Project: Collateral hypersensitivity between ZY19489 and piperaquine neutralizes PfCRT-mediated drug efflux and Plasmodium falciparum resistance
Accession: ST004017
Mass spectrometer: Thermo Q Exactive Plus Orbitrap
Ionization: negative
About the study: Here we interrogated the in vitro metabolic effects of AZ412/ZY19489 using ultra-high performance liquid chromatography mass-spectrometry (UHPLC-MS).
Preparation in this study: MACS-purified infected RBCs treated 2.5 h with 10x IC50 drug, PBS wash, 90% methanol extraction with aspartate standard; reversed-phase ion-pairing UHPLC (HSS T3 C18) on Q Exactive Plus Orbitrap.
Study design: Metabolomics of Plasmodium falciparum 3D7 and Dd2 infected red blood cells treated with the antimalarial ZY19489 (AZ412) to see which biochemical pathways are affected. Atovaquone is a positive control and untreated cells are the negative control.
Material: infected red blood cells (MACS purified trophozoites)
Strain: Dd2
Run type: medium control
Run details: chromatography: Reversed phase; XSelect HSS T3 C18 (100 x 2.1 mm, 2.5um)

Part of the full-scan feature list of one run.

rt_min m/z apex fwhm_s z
20.16 464.322 1.0e5 8 -
20.16 393.350 1.0e5 6 -
20.16 432.253 9.2e4 7 -
20.16 367.297 8.3e4 28 -
20.16 298.239 8.2e4 8 -
20.16 430.301 7.3e4 10 -
20.16 331.240 6.8e4 5 -
20.17 335.271 3.9e5 13 1
20.17 319.216 3.7e5 5 -
20.17 429.334 1.6e5 17 -
20.17 386.292 1.4e5 5 -
20.17 321.214 1.2e5 5 -
20.17 427.238 6.9e4 8 -
20.18 422.256 2.4e5 7 -
20.18 390.262 2.1e5 5 -
20.18 405.290 1.5e5 6 -
20.18 293.196 1.3e5 5 -
20.18 460.332 1.3e5 5 -
20.18 483.308 6.8e4 10 -
20.19 302.234 5.1e5 5 1
20.19 408.276 4.6e5 6 1
20.19 250.145 3.1e5 9 -
20.19 470.397 3.1e5 6 -
20.19 484.376 2.0e5 6 1
20.19 327.238 1.6e5 7 -
20.19 400.291 1.4e5 10 -
20.19 542.454 7.7e4 10 -
20.19 410.304 7.2e4 5 -
20.19 473.303 6.8e4 9 -
20.20 357.240 5.4e5 6 1
20.20 441.298 2.7e5 7 -
20.20 527.434 2.5e5 4 1
20.20 451.282 1.8e5 45 -
20.20 386.275 1.1e5 7 -
20.20 392.259 7.7e4 19 -
20.20 494.397 7.5e4 3 -
20.20 460.248 7.4e4 5 -
20.20 329.223 7.1e4 3 -
20.20 345.219 7.1e4 14 -
20.21 426.877 4.8e5 5 -
20.21 464.851 4.6e5 4 -
20.21 466.848 4.0e5 5 -
20.21 333.196 2.3e5 5 -
20.21 468.845 2.1e5 5 -
20.21 462.854 2.0e5 5 -
20.21 293.143 1.8e5 5 -
20.21 318.905 1.7e5 5 -
20.21 397.230 1.5e5 5 -
20.21 396.234 1.4e5 4 -
20.21 316.908 1.4e5 5 -
20.21 418.293 1.1e5 5 -
20.21 527.444 9.8e4 7 -
20.21 407.329 7.2e4 7 -
20.22 355.297 6.2e5 9 1
20.22 334.180 4.3e5 6 -
20.22 266.213 3.9e5 17 -
20.22 486.899 3.8e5 5 -
20.22 432.868 3.2e5 5 -
20.22 492.890 2.7e5 4 -
20.22 425.339 2.4e5 9 -
20.22 402.266 2.2e5 10 -
20.22 406.261 2.1e5 27 -
20.22 635.549 1.5e5 5 -
20.22 336.177 1.4e5 7 -
20.22 497.397 1.2e5 9 -
20.22 434.866 9.3e4 3 -
20.22 255.197 9.1e4 5 -
20.22 320.902 8.6e4 3 -
20.22 548.444 8.6e4 2 -
20.22 480.298 8.2e4 13 -
20.22 422.311 7.5e4 3 -
20.23 441.370 1.9e5 7 -
20.24 390.249 9.9e4 6 -
20.25 427.282 5.2e5 10 1
20.25 354.266 4.2e5 7 1
20.25 440.258 3.2e5 15 1
20.25 477.353 2.2e5 5 -
20.25 515.332 1.8e5 5 -
20.25 364.261 1.5e5 6 -
20.25 254.249 1.4e5 6 -
20.25 476.357 1.1e5 3 -
20.25 431.233 8.0e4 13 -
20.25 442.237 7.1e4 5 -
20.26 262.182 6.2e5 5 1
20.26 265.181 5.1e5 5 1
20.26 433.346 2.1e5 6 -
20.26 455.314 1.5e5 47 -
20.26 407.305 1.3e5 9 -
20.26 405.235 1.1e5 10 -
20.26 514.336 9.1e4 3 -
20.26 372.250 7.6e4 13 -
20.26 503.314 7.0e4 45 -
20.26 286.203 6.9e4 21 -
20.26 411.259 6.8e4 7 -
20.27 373.263 3.4e5 5 -
20.27 337.287 3.1e5 5 1
20.27 492.407 1.9e5 13 -
20.27 264.164 1.6e5 3 -
20.27 298.158 1.4e5 5 -
20.27 375.260 1.2e5 4 -
